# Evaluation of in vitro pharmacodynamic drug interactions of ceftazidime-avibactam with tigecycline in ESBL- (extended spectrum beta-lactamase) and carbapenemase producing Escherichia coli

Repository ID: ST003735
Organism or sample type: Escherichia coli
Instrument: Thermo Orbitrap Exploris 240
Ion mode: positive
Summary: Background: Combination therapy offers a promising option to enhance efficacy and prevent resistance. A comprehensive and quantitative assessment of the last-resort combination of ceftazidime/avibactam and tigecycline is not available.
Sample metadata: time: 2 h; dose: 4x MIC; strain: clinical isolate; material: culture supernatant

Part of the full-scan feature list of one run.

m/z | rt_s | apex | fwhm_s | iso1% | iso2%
175.108 | 512 | 3.3e6 | 7 | - | -
298.137 | 512 | 3.2e6 | 8 | 13 | -
120.081 | 512 | 1.4e6 | 14 | - | -
173.128 | 512 | 1.1e6 | 7 | - | -
194.102 | 512 | 8.7e5 | 7 | - | -
129.102 | 512 | 7.4e5 | 7 | - | -
283.126 | 513 | 3.3e6 | 11 | 13 | -
201.123 | 513 | 1.2e6 | 9 | 11 | -
403.176 | 513 | 1.0e6 | 7 | 21 | -
351.166 | 513 | 9.5e5 | 7 | 17 | -
118.086 | 514 | 8.6e6 | 9 | - | -
167.090 | 514 | 8.4e5 | 12 | - | -
86.096 | 515 | 7.4e6 | 35 | - | -
267.109 | 517 | 7.7e6 | 10 | 11 | -
289.091 | 517 | 1.4e6 | 10 | 11 | -
414.198 | 517 | 1.3e6 | 10 | 21 | -
458.333 | 517 | 9.8e5 | 10 | 16 | -
317.182 | 517 | 8.2e5 | 6 | 17 | -
295.129 | 518 | 7.5e6 | 5 | 13 | -
317.111 | 518 | 1.4e6 | 5 | 15 | -
167.089 | 518 | 7.9e5 | 4 | - | -
70.065 | 519 | 7.4e6 | 14 | - | -
150.058 | 519 | 5.4e6 | 21 | 6 | -
188.111 | 520 | 4.3e6 | 5 | 4 | -
209.089 | 520 | 7.9e5 | 5 | - | -
257.150 | 520 | 7.5e5 | 32 | - | -
277.118 | 520 | 6.3e5 | 5 | - | -
275.208 | 521 | 2.7e6 | 35 | 15 | -
459.256 | 522 | 1.1e6 | 7 | 20 | -
213.123 | 522 | 6.1e5 | 34 | - | -
401.287 | 523 | 4.7e6 | 11 | 22 | -
90.055 | 523 | 2.1e6 | 22 | - | -
559.296 | 523 | 1.3e6 | 5 | 27 | -
445.229 | 523 | 1.0e6 | 16 | 25 | -
521.233 | 523 | 7.2e5 | 6 | - | -
269.173 | 523 | 6.3e5 | 13 | - | -
237.090 | 524 | 6.6e6 | 7 | 8 | 5
447.245 | 524 | 8.7e5 | 6 | 23 | -
100.076 | 524 | 7.6e5 | 35 | - | -
223.155 | 524 | 7.0e5 | 8 | - | -
72.081 | 525 | 6.2e6 | 27 | 5 | -
270.158 | 525 | 2.9e6 | 9 | - | -
364.161 | 525 | 2.1e6 | 10 | 17 | -
120.081 | 525 | 1.9e6 | 21 | - | -
391.237 | 525 | 9.9e5 | 8 | - | -
167.090 | 525 | 8.6e5 | 16 | - | -
110.070 | 525 | 7.6e5 | 10 | - | -
115.086 | 525 | 7.1e5 | 46 | - | -
227.655 | 525 | 6.7e5 | 24 | - | -
90.055 | 527 | 8.1e6 | 3 | - | -
269.168 | 527 | 1.3e6 | 11 | - | -
133.032 | 527 | 1.1e6 | 35 | - | -
276.137 | 527 | 1.1e6 | 12 | - | -
268.127 | 528 | 1.3e6 | 6 | 16 | -
282.142 | 528 | 8.3e5 | 11 | - | -
366.163 | 529 | 3.2e6 | 5 | 16 | -
424.208 | 529 | 1.1e6 | 6 | 20 | -
246.145 | 529 | 1.0e6 | 11 | - | -
86.060 | 529 | 9.8e5 | 7 | - | -
346.197 | 529 | 9.4e5 | 11 | 28 | -
260.160 | 530 | 4.0e6 | 6 | 15 | -
415.162 | 530 | 1.5e6 | 8 | 13 | -
216.134 | 530 | 1.1e6 | 9 | - | -
133.069 | 530 | 1.1e6 | 7 | 13 | -
145.097 | 530 | 9.8e5 | 6 | - | -
393.180 | 531 | 2.8e6 | 7 | 17 | -
269.111 | 531 | 2.0e6 | 10 | 9 | -
197.090 | 531 | 1.6e6 | 9 | 12 | -
289.187 | 531 | 1.1e6 | 12 | - | -
431.250 | 531 | 9.8e5 | 7 | 24 | -
112.076 | 531 | 6.1e5 | 6 | - | -
285.167 | 532 | 1.3e6 | 6 | 11 | -
558.287 | 532 | 8.1e5 | 7 | - | -
245.138 | 532 | 6.7e5 | 8 | - | -
159.113 | 533 | 1.5e6 | 8 | - | -
104.070 | 534 | 7.3e6 | 3 | - | -
227.100 | 534 | 2.8e6 | 8 | 10 | -
317.182 | 534 | 1.3e6 | 8 | - | -
272.160 | 534 | 1.2e6 | 9 | - | -
281.113 | 534 | 9.4e5 | 10 | - | -
541.345 | 534 | 6.7e5 | 10 | 43 | -
182.081 | 534 | 1.4e6 | 33 | - | -
299.100 | 534 | 1.1e6 | 5 | - | -
262.141 | 534 | 8.9e5 | 5 | - | -
90.053 | 534 | 7.0e5 | 6 | - | -
521.281 | 535 | 6.1e6 | 5 | 23 | -
253.118 | 535 | 4.5e6 | 15 | 13 | -
559.381 | 535 | 2.9e6 | 11 | 30 | -
543.263 | 535 | 2.4e6 | 5 | 19 | -
354.163 | 535 | 1.6e6 | 6 | 19 | -
592.318 | 535 | 1.3e6 | 5 | 20 | -
148.060 | 535 | 1.1e6 | 8 | - | -
122.062 | 535 | 1.1e6 | 4 | - | -
426.246 | 535 | 8.5e5 | 14 | - | -
94.062 | 535 | 8.2e5 | 9 | - | -
305.108 | 535 | 6.6e5 | 13 | - | -
559.344 | 535 | 6.0e5 | 7 | - | -
332.181 | 536 | 2.4e6 | 13 | 15 | -
176.092 | 536 | 1.7e6 | 12 | - | -
122.077 | 537 | 6.7e6 | 12 | - | -
122.076 | 537 | 3.1e6 | 10 | - | -
250.144 | 537 | 1.0e6 | 13 | - | -
329.182 | 537 | 6.3e5 | 10 | - | -
122.062 | 538 | 4.8e6 | 4 | - | -
488.286 | 538 | 3.4e6 | 13 | 27 | -
122.073 | 538 | 2.0e6 | 13 | - | -
105.068 | 538 | 6.6e5 | 12 | - | -
251.141 | 539 | 4.2e6 | 11 | 15 | -
304.300 | 539 | 1.2e6 | 28 | - | -
259.092 | 539 | 8.0e5 | 3 | - | -
123.078 | 540 | 6.4e6 | 12 | - | -
443.224 | 540 | 2.3e6 | 7 | - | -
519.229 | 540 | 1.5e6 | 5 | - | -
360.262 | 540 | 1.3e6 | 10 | - | -
348.176 | 540 | 1.1e6 | 12 | - | -
393.249 | 540 | 1.1e6 | 18 | 30 | -
465.207 | 540 | 1.1e6 | 11 | - | -
269.111 | 540 | 9.8e5 | 4 | - | -
261.090 | 540 | 9.5e5 | 8 | - | -
386.203 | 540 | 9.3e5 | 11 | - | -
341.122 | 540 | 6.8e5 | 11 | - | -
385.256 | 541 | 7.3e6 | 10 | 17 | -
334.140 | 541 | 1.8e6 | 8 | - | -
384.174 | 541 | 1.5e6 | 14 | - | -
291.097 | 541 | 1.0e6 | 18 | - | -
539.282 | 541 | 9.2e5 | 10 | - | -
403.229 | 541 | 8.4e5 | 5 | - | -
397.221 | 541 | 6.5e5 | 5 | - | -
302.182 | 541 | 6.0e5 | 11 | - | -
489.255 | 542 | 4.8e6 | 10 | 24 | -
122.076 | 542 | 2.8e6 | 8 | - | -
87.044 | 542 | 1.8e6 | 10 | - | -
339.166 | 542 | 1.8e6 | 6 | - | -
511.237 | 542 | 1.7e6 | 11 | - | -
373.281 | 542 | 1.4e6 | 18 | 27 | -
442.229 | 542 | 1.0e6 | 7 | - | -
717.522 | 542 | 8.7e5 | 10 | - | -
477.255 | 542 | 7.1e5 | 10 | - | -
144.063 | 542 | 6.5e5 | 11 | - | -
122.084 | 543 | 6.6e6 | 11 | - | -
521.281 | 543 | 3.0e6 | 5 | - | -
228.418 | 543 | 1.4e6 | 6 | - | -
344.181 | 544 | 7.6e6 | 6 | 17 | -
315.166 | 544 | 7.1e6 | 12 | 15 | -
575.303 | 544 | 1.8e6 | 6 | - | -
336.192 | 544 | 1.4e6 | 13 | - | -
228.416 | 544 | 1.3e6 | 12 | - | -
622.329 | 544 | 1.0e6 | 4 | - | -
337.148 | 545 | 2.5e6 | 15 | - | -
421.256 | 545 | 1.0e6 | 14 | - | -
164.029 | 545 | 6.2e5 | 7 | - | -
129.066 | 546 | 7.2e6 | 7 | - | -
244.129 | 546 | 1.7e6 | 6 | - | -
148.077 | 546 | 9.5e5 | 12 | - | -
228.171 | 546 | 6.0e5 | 155 | - | -
102.055 | 546 | 7.0e6 | 6 | 4 | 6
531.277 | 546 | 8.7e5 | 7 | - | -
70.065 | 547 | 5.4e6 | 6 | - | -
308.124 | 547 | 1.8e6 | 11 | - | -
124.079 | 547 | 1.3e6 | 10 | - | -
505.232 | 547 | 1.1e6 | 14 | - | -
381.174 | 547 | 7.6e5 | 13 | - | -
556.272 | 547 | 7.2e5 | 6 | - | -
218.115 | 547 | 6.1e5 | 7 | - | -
473.235 | 548 | 1.3e6 | 6 | 28 | -
283.140 | 548 | 1.3e6 | 9 | - | -
596.303 | 548 | 7.7e5 | 12 | - | -
424.208 | 549 | 2.9e6 | 6 | 22 | -
301.150 | 549 | 2.9e6 | 7 | - | -
217.129 | 549 | 2.1e6 | 10 | 10 | -
359.192 | 549 | 1.5e6 | 11 | 15 | -
98.060 | 549 | 7.3e5 | 8 | - | -
368.229 | 550 | 1.9e6 | 10 | 21 | -
306.166 | 550 | 9.4e5 | 8 | 20 | -
134.081 | 551 | 2.6e6 | 9 | - | -
622.329 | 551 | 1.1e6 | 6 | 28 | -
243.134 | 551 | 1.1e6 | 12 | - | -
86.096 | 552 | 8.4e6 | 30 | - | -
362.192 | 552 | 7.9e6 | 18 | 15 | -
521.281 | 552 | 5.9e6 | 5 | 24 | -
543.263 | 552 | 9.8e5 | 6 | 28 | -
262.141 | 552 | 9.0e5 | 5 | - | -
148.060 | 552 | 7.9e5 | 6 | - | -
287.103 | 552 | 7.3e5 | 20 | - | -
605.313 | 552 | 6.8e5 | 7 | - | -
86.060 | 553 | 1.3e6 | 19 | - | -
414.198 | 553 | 9.0e5 | 9 | - | -
159.076 | 553 | 8.5e5 | 8 | - | -
367.159 | 553 | 6.2e5 | 10 | - | -
475.240 | 554 | 4.1e6 | 10 | 22 | -
322.143 | 554 | 2.4e6 | 7 | 12 | -
332.331 | 554 | 1.5e6 | 71 | - | -
176.103 | 554 | 1.2e6 | 13 | - | -
283.129 | 555 | 6.2e6 | 5 | - | -
357.177 | 555 | 5.1e6 | 10 | 15 | -
345.177 | 555 | 2.3e6 | 11 | - | -
271.151 | 555 | 1.0e6 | 5 | - | -
474.255 | 555 | 7.9e5 | 7 | 22 | -
581.256 | 555 | 6.0e5 | 8 | - | -
74.060 | 556 | 3.0e6 | 7 | - | -
589.366 | 556 | 2.8e6 | 12 | 31 | 6
334.140 | 556 | 2.2e6 | 7 | 20 | -
318.166 | 556 | 1.9e6 | 14 | 21 | -
502.334 | 557 | 5.9e6 | 8 | 25 | 4
403.176 | 557 | 3.4e6 | 6 | 17 | -
239.103 | 557 | 3.2e6 | 7 | 14 | -
345.188 | 557 | 9.8e5 | 7 | 17 | 13
455.225 | 557 | 9.0e5 | 10 | - | -
146.081 | 557 | 8.1e5 | 16 | - | -
72.081 | 558 | 5.1e6 | 16 | - | -
398.240 | 558 | 9.5e5 | 15 | 20 | -
463.186 | 558 | 6.6e5 | 8 | - | -
118.086 | 559 | 8.2e6 | 23 | - | -
460.313 | 559 | 1.7e6 | 12 | - | -
287.117 | 559 | 7.3e5 | 11 | - | -
383.204 | 559 | 1.1e6 | 10 | 22 | -
332.182 | 560 | 2.1e6 | 7 | 19 | -
487.251 | 560 | 1.1e6 | 11 | 23 | -
388.151 | 561 | 2.5e6 | 10 | 14 | -
444.318 | 561 | 1.6e6 | 11 | 26 | -
581.296 | 561 | 6.9e5 | 6 | 44 | -
199.108 | 562 | 1.8e6 | 10 | - | -
724.373 | 562 | 9.3e5 | 9 | 36 | 13
482.235 | 562 | 7.7e5 | 8 | 22 | -
182.092 | 563 | 5.2e6 | 12 | 10 | -
289.091 | 564 | 1.1e6 | 10 | - | -
173.095 | 564 | 1.0e6 | 5 | 16 | -
685.351 | 564 | 5.9e5 | 10 | 41 | -
386.203 | 565 | 1.9e6 | 7 | 15 | -
249.098 | 565 | 1.6e6 | 7 | 8 | -
456.318 | 565 | 1.0e6 | 15 | - | -
303.145 | 565 | 9.7e5 | 10 | - | -
149.027 | 565 | 8.7e5 | 7 | - | -
198.124 | 565 | 8.2e5 | 15 | - | -
188.035 | 565 | 7.1e5 | 9 | - | -
439.193 | 565 | 6.7e5 | 7 | - | -
74.024 | 565 | 6.3e5 | 10 | - | -
408.186 | 565 | 6.0e5 | 7 | - | -
393.250 | 566 | 3.1e6 | 11 | 22 | -
265.129 | 566 | 2.5e6 | 9 | 15 | -
287.148 | 566 | 1.0e6 | 7 | - | -
467.261 | 566 | 1.0e6 | 8 | 20 | -
188.092 | 566 | 6.2e5 | 17 | - | -
325.150 | 567 | 7.8e5 | 19 | - | -
90.055 | 568 | 8.3e6 | 7 | - | -
70.065 | 568 | 7.7e6 | 33 | - | -
72.081 | 568 | 5.0e6 | 7 | - | -
304.150 | 569 | 1.9e6 | 8 | 16 | -
279.145 | 570 | 4.6e6 | 10 | 15 | -
345.177 | 570 | 2.6e6 | 9 | 20 | -
487.240 | 570 | 9.2e5 | 8 | 24 | -
476.283 | 570 | 6.8e5 | 10 | 23 | -
74.060 | 571 | 2.0e6 | 21 | - | -
440.225 | 572 | 1.7e6 | 7 | 23 | 24
183.113 | 572 | 1.1e6 | 7 | - | -
222.076 | 572 | 1.0e6 | 7 | - | -
269.111 | 572 | 9.0e5 | 7 | - | -
375.169 | 572 | 7.2e5 | 7 | 26 | -
261.090 | 572 | 6.4e6 | 6 | 9 | 6
431.214 | 572 | 1.7e6 | 16 | - | -
373.256 | 573 | 2.2e6 | 11 | - | -
475.240 | 573 | 1.9e6 | 14 | - | -
495.256 | 573 | 1.0e6 | 14 | 24 | -
487.203 | 573 | 1.0e6 | 7 | 24 | -
365.105 | 573 | 7.7e5 | 7 | - | -
315.177 | 573 | 7.5e5 | 7 | - | -
642.308 | 573 | 7.4e5 | 10 | 40 | -
449.214 | 574 | 3.2e6 | 7 | 27 | -
558.288 | 574 | 2.5e6 | 9 | 28 | 7
244.129 | 575 | 5.1e6 | 8 | 11 | -
465.201 | 575 | 3.7e6 | 8 | 22 | -
189.123 | 575 | 2.7e6 | 33 | 10 | -
180.087 | 575 | 2.6e6 | 7 | - | -
302.182 | 575 | 1.7e6 | 9 | 14 | -
276.155 | 575 | 7.5e5 | 8 | - | -
315.068 | 575 | 6.8e5 | 8 | - | -
150.058 | 576 | 5.1e6 | 19 | - | -
123.084 | 576 | 4.0e6 | 4 | - | -
362.192 | 576 | 1.5e6 | 8 | 19 | -
459.245 | 576 | 9.7e5 | 9 | 23 | -
205.118 | 576 | 6.8e5 | 14 | - | -
506.297 | 577 | 1.1e6 | 18 | 32 | -
303.130 | 577 | 9.5e5 | 7 | 17 | -
543.277 | 577 | 9.2e5 | 9 | - | -
652.293 | 577 | 6.3e5 | 8 | 26 | -
253.093 | 577 | 6.2e5 | 8 | - | -
354.079 | 577 | 6.0e5 | 7 | - | -
736.361 | 578 | 2.6e6 | 15 | 39 | 10
265.085 | 578 | 1.3e6 | 7 | - | -
387.187 | 578 | 6.2e5 | 8 | - | -
86.096 | 579 | 7.2e6 | 7 | - | -
72.081 | 579 | 5.3e6 | 13 | - | -
123.084 | 579 | 4.0e6 | 28 | - | -
488.235 | 579 | 1.3e6 | 7 | - | -
104.053 | 579 | 7.2e5 | 16 | - | -
239.103 | 580 | 3.2e6 | 7 | 13 | -
301.083 | 580 | 1.6e6 | 11 | 17 | -
656.324 | 580 | 9.2e5 | 10 | - | -
390.187 | 580 | 8.7e5 | 9 | - | -
380.148 | 580 | 6.9e5 | 7 | - | -
355.197 | 581 | 2.3e6 | 10 | 22 | -
416.214 | 581 | 1.2e6 | 8 | 21 | -
536.237 | 581 | 7.0e5 | 6 | 29 | -
76.039 | 582 | 1.9e6 | 3 | - | -
122.084 | 582 | 8.6e5 | 26 | - | -
318.166 | 583 | 3.0e6 | 17 | 16 | -
120.081 | 583 | 2.0e6 | 78 | - | -
244.165 | 583 | 1.9e6 | 14 | 14 | -
501.314 | 583 | 1.1e6 | 10 | 19 | -
259.142 | 583 | 1.0e6 | 7 | - | -
258.154 | 583 | 8.9e5 | 7 | - | -
227.139 | 583 | 8.6e5 | 17 | - | -
289.150 | 583 | 7.6e5 | 10 | - | -
416.287 | 583 | 6.7e5 | 11 | - | -
86.096 | 584 | 7.1e6 | 64 | - | -
575.303 | 584 | 1.0e6 | 7 | 23 | -
118.086 | 585 | 8.7e6 | 4 | - | -
104.071 | 585 | 6.5e6 | 7 | - | -
90.055 | 585 | 6.4e6 | 7 | - | -
150.058 | 585 | 5.8e6 | 11 | - | -
387.264 | 585 | 1.4e6 | 10 | - | -
241.118 | 585 | 1.1e6 | 7 | - | -
203.114 | 586 | 2.3e6 | 7 | - | -
206.102 | 586 | 1.4e6 | 8 | - | -
156.077 | 586 | 7.9e5 | 8 | - | -
192.087 | 586 | 6.9e5 | 18 | - | -
630.309 | 586 | 6.3e5 | 7 | - | -
553.801 | 586 | 2.2e6 | 11 | 47 | -
328.198 | 586 | 1.9e6 | 7 | 24 | -
331.172 | 586 | 1.6e6 | 7 | - | -
301.150 | 586 | 7.8e5 | 8 | - | -
342.166 | 586 | 7.5e5 | 21 | - | -
511.251 | 587 | 3.7e6 | 35 | 27 | -
357.188 | 587 | 2.3e6 | 6 | 17 | -
267.109 | 587 | 2.3e6 | 7 | - | -
261.144 | 587 | 1.8e6 | 6 | - | -
166.053 | 587 | 1.4e6 | 4 | - | -
427.182 | 587 | 1.0e6 | 6 | 17 | -
217.118 | 587 | 9.5e5 | 8 | - | -
430.193 | 587 | 8.2e5 | 7 | - | -
366.213 | 587 | 6.3e5 | 5 | - | -
288.203 | 588 | 3.5e6 | 7 | 13 | -
388.268 | 588 | 1.9e6 | 7 | - | -
536.319 | 588 | 1.4e6 | 9 | 29 | -
274.140 | 588 | 1.0e6 | 10 | - | -
311.135 | 588 | 1.0e6 | 6 | - | -
404.193 | 588 | 8.2e5 | 7 | - | -
243.145 | 588 | 8.2e5 | 16 | - | -
193.630 | 588 | 8.1e5 | 7 | - | -
118.086 | 589 | 7.0e6 | 6 | - | -
287.171 | 589 | 4.4e6 | 10 | 14 | -
246.145 | 589 | 2.6e6 | 9 | 12 | -
203.103 | 589 | 2.6e6 | 8 | 9 | -
298.187 | 589 | 2.2e6 | 11 | - | -
303.166 | 589 | 1.9e6 | 8 | 11 | -
186.124 | 589 | 1.7e6 | 6 | 22 | -
269.168 | 589 | 1.0e6 | 8 | - | -
386.253 | 589 | 9.3e5 | 7 | - | -
304.150 | 590 | 1.9e6 | 7 | 12 | -
598.319 | 590 | 1.2e6 | 9 | 31 | -
617.361 | 590 | 9.8e5 | 8 | 45 | -
275.124 | 590 | 9.7e5 | 9 | - | -
129.066 | 591 | 6.7e5 | 8 | - | -
465.201 | 592 | 3.2e6 | 8 | 18 | -
616.293 | 592 | 1.6e6 | 8 | 38 | -
118.086 | 593 | 7.3e6 | 3 | - | -
265.085 | 593 | 4.0e6 | 7 | 10 | 7
626.313 | 593 | 1.4e6 | 12 | - | -
473.188 | 593 | 8.6e5 | 10 | 25 | -
410.192 | 593 | 8.2e5 | 8 | - | -
459.245 | 593 | 6.3e5 | 8 | 24 | -
370.158 | 594 | 1.3e6 | 9 | - | -
170.092 | 595 | 1.8e6 | 10 | - | -
287.148 | 595 | 1.3e6 | 8 | - | -
233.113 | 596 | 5.0e6 | 8 | 11 | -
186.124 | 596 | 4.3e6 | 10 | 17 | -
376.171 | 596 | 3.5e6 | 8 | 19 | -
483.256 | 596 | 1.6e6 | 12 | 31 | -
74.060 | 596 | 1.3e6 | 6 | - | -
287.135 | 596 | 7.1e5 | 8 | - | -
274.187 | 596 | 6.7e5 | 10 | - | -
118.086 | 597 | 7.6e6 | 11 | - | -
390.187 | 597 | 3.4e6 | 7 | 24 | -
408.176 | 597 | 2.0e6 | 8 | 21 | -
468.209 | 597 | 1.7e6 | 9 | 28 | -
437.251 | 597 | 1.0e6 | 9 | - | -
90.055 | 598 | 5.8e6 | 19 | - | -
269.169 | 598 | 1.6e6 | 10 | - | -
269.151 | 598 | 1.2e6 | 23 | - | -
161.092 | 598 | 3.0e6 | 12 | 10 | -
186.625 | 598 | 1.0e6 | 4 | - | -
488.307 | 598 | 9.3e5 | 8 | 22 | -
423.260 | 601 | 5.5e6 | 16 | 23 | 3
148.060 | 601 | 2.3e6 | 6 | - | -
170.092 | 601 | 2.0e6 | 8 | - | -
284.171 | 601 | 1.9e6 | 8 | - | -
274.176 | 601 | 1.3e6 | 18 | - | -
318.166 | 601 | 1.1e6 | 8 | - | -
260.197 | 601 | 1.0e6 | 20 | - | -
594.298 | 601 | 7.1e5 | 8 | 31 | -
